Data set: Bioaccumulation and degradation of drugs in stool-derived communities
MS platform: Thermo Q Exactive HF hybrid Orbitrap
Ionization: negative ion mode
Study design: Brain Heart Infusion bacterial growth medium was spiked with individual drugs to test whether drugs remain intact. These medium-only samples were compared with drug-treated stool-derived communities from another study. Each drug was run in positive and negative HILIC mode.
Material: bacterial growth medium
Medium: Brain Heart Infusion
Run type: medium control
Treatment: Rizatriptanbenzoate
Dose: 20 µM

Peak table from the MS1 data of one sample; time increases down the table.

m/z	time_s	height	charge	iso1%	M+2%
235.076	171	3.7e5	-	-	-
313.152	171	2.2e5	-	-	-
367.136	171	2.1e5	-	-	-
210.991	172	1.4e6	-	-	-
315.204	172	8.4e5	1	12	-
459.045	172	4.9e5	-	-	-
701.274	172	4.5e5	-	-	-
513.123	172	4.1e5	-	-	-
385.173	172	3.2e5	-	-	-
473.163	172	3.0e5	-	-	-
122.072	172	2.9e5	-	-	-
537.168	172	2.8e5	-	-	-
601.212	172	2.4e5	-	-	-
674.263	172	2.1e5	-	-	-
190.928	172	1.6e5	-	-	-
99.925	172	1.3e5	-	-	-
144.045	172	1.3e5	-	-	-
341.109	172	1.4e6	1	13	-
589.210	172	1.1e6	1	21	-
377.086	172	9.9e5	1	16	33
431.105	172	9.5e5	1	19	-
545.184	172	8.9e5	1	24	-
547.227	172	8.1e5	2	61	-
729.232	172	7.6e5	-	-	-
228.064	172	6.9e5	-	-	-
276.120	172	6.0e5	-	-	-
250.093	172	5.2e5	-	-	-
598.285	172	5.1e5	-	-	-
96.778	172	4.7e5	-	-	-
415.231	172	4.5e5	-	-	-
373.192	172	3.6e5	-	-	-
168.043	172	2.5e5	-	-	-
475.131	172	2.3e5	-	-	-
358.174	172	2.3e5	-	-	-
600.299	172	2.3e5	-	-	-
311.038	172	1.9e5	-	-	-
304.145	172	1.9e5	-	-	-
533.136	172	1.7e5	-	-	-
159.077	172	1.4e5	-	-	-
403.184	173	1.5e6	1	16	-
558.216	173	9.2e5	-	-	-
354.178	173	8.8e5	-	-	-
722.302	173	5.9e5	1	33	-
419.179	173	4.4e5	-	-	-
167.997	173	3.8e5	-	-	-
414.200	173	3.7e5	-	-	-
173.926	173	3.5e5	-	-	-
401.168	173	2.9e5	-	-	-
373.221	173	2.0e5	-	-	-
166.062	173	2.0e5	-	-	-
416.252	173	1.9e5	-	-	-
218.030	173	1.8e5	-	-	-
395.131	173	1.7e5	-	-	-
433.194	173	9.3e5	-	-	-
323.029	173	8.7e5	-	-	-
304.115	173	6.7e5	-	-	-
518.173	173	4.8e5	-	-	-
329.147	173	4.2e5	-	-	-
543.690	173	2.9e5	-	-	-
276.139	173	2.9e5	-	-	-
587.269	173	2.8e5	-	-	-
396.189	173	2.5e5	-	-	-
447.173	173	2.4e5	-	-	-
348.141	173	2.2e5	-	-	-
487.216	173	2.0e5	-	-	-
272.173	173	1.5e6	1	11	-
253.131	173	7.0e5	-	-	-
473.091	173	5.6e5	-	-	-
178.072	173	5.2e5	-	-	-
460.205	173	4.0e5	-	-	-
544.226	173	4.0e5	-	-	-
206.067	173	3.1e5	-	-	-
343.162	173	2.8e5	-	-	-
547.289	173	2.7e5	-	-	-
375.152	173	2.4e5	-	-	-
422.178	173	1.6e5	-	-	-
114.055	173	1.4e5	-	-	-
253.056	173	1.3e5	-	-	-
161.056	174	7.8e5	-	-	-
246.109	174	6.6e5	-	-	-
677.338	174	4.5e5	1	32	-
405.071	174	3.6e5	-	-	-
166.965	174	2.7e5	-	-	-
236.023	174	2.5e5	-	-	-
218.067	174	2.1e5	-	-	-
329.194	174	1.6e5	-	-	-
140.011	174	1.4e5	-	-	-
115.003	174	9.4e5	-	-	-
114.019	174	4.8e5	-	-	-
415.124	174	4.1e5	-	-	-
133.027	174	3.4e5	-	-	-
373.066	174	3.3e5	-	-	-
371.157	174	3.2e5	-	-	-
191.003	174	2.8e5	-	-	-
279.018	174	1.4e5	-	-	-
518.212	174	1.4e5	-	-	-
483.294	175	1.2e6	1	18	-
191.071	175	8.0e5	-	-	-
342.144	175	6.5e5	-	-	-
202.083	175	6.0e5	-	-	-
308.162	175	5.3e5	-	-	-
257.125	175	4.5e5	-	-	-
185.056	175	4.3e5	-	-	-
245.170	175	4.2e5	-	-	-
559.237	175	4.1e5	-	-	-
197.895	175	3.8e5	-	-	-
178.940	175	3.4e5	-	-	-
543.243	175	2.3e5	-	-	-
204.015	175	2.2e5	-	-	-
314.906	175	2.1e5	-	-	-
336.168	175	1.9e5	-	-	-
310.152	175	1.8e5	-	-	-
178.884	175	1.8e5	-	-	-
617.243	175	1.6e5	-	-	-
386.241	175	1.4e5	-	-	-
322.045	175	1.3e6	1	8	-
196.950	175	1.0e6	-	-	-
443.632	175	4.8e5	2	61	-
158.925	175	4.8e5	-	-	-
294.928	175	4.6e5	-	-	-
420.022	175	4.3e5	-	-	-
257.114	175	4.2e5	-	-	-
164.956	175	3.9e5	-	-	-
264.147	175	3.8e5	-	-	-
331.055	175	3.7e5	-	-	-
412.113	175	3.4e5	-	-	-
401.215	175	2.0e5	-	-	-
355.091	175	1.9e5	-	-	-
277.033	175	1.9e5	-	-	-
80.962	175	1.4e5	-	-	-
303.131	175	5.9e5	-	-	-
216.928	175	3.4e5	-	-	-
112.936	175	3.1e5	-	-	-
376.136	175	2.5e5	-	-	-
238.002	175	2.4e5	-	-	-
412.882	175	2.4e5	-	-	-
364.066	175	1.6e5	-	-	-
460.028	176	5.8e5	-	-	-
301.188	176	3.9e5	-	-	-
199.001	176	3.7e5	-	-	-
210.962	176	3.3e5	-	-	-
85.029	176	2.3e5	-	-	-
372.081	176	2.0e5	-	-	-
270.157	176	1.9e5	-	-	-
406.076	176	1.9e5	-	-	-
251.071	176	1.5e5	-	-	-
274.105	176	1.1e6	-	-	-
383.059	176	7.8e5	-	-	-
369.058	176	7.7e5	-	-	-
433.158	176	5.3e5	-	-	-
300.049	176	4.8e5	-	-	-
248.078	176	3.0e5	-	-	-
404.131	176	2.8e5	-	-	-
330.071	176	2.7e5	-	-	-
297.083	176	2.3e5	-	-	-
332.110	176	2.2e5	-	-	-
444.247	177	6.7e5	-	-	-
673.270	177	6.6e5	1	26	-
328.174	177	6.0e5	-	-	-
268.055	177	5.9e5	-	-	-
190.072	177	5.5e5	-	-	-
362.121	177	4.5e5	-	-	-
673.317	177	2.9e5	-	-	-
262.105	177	2.9e5	-	-	-
293.099	177	2.6e5	-	-	-
137.035	177	1.7e5	-	-	-
393.222	177	1.5e6	-	-	-
309.132	177	1.5e6	-	-	-
188.067	177	1.4e6	-	-	-
174.101	177	1.3e6	-	-	-
445.193	177	1.3e6	-	-	-
308.099	177	1.2e6	-	-	-
246.073	177	1.2e6	-	-	-
259.105	177	1.1e6	-	-	-
266.088	177	9.7e5	-	-	-
156.077	177	8.8e5	-	-	-
567.334	177	8.2e5	-	-	-
180.148	177	8.0e5	-	-	-
619.306	177	7.7e5	-	-	-
155.059	177	7.7e5	-	-	-
93.045	177	5.9e5	-	-	-
521.328	177	5.3e5	-	-	-
420.174	177	5.0e5	-	-	-
110.072	177	4.4e5	-	-	-
236.077	177	4.4e5	-	-	-
351.141	177	3.9e5	-	-	-
250.093	177	3.6e5	-	-	-
379.136	177	3.2e5	-	-	-
251.115	177	2.5e5	-	-	-
307.115	177	2.0e5	-	-	-
173.746	177	2.0e5	-	-	-
375.152	177	1.9e5	-	-	-
373.209	178	1.4e6	1	14	-
242.151	178	1.0e6	1	14	-
345.214	178	9.0e5	1	16	-
195.051	178	8.7e5	-	-	-
292.115	178	8.0e5	-	-	-
162.040	178	7.0e5	-	-	-
119.034	178	6.3e5	-	-	-
239.115	178	6.2e5	-	-	-
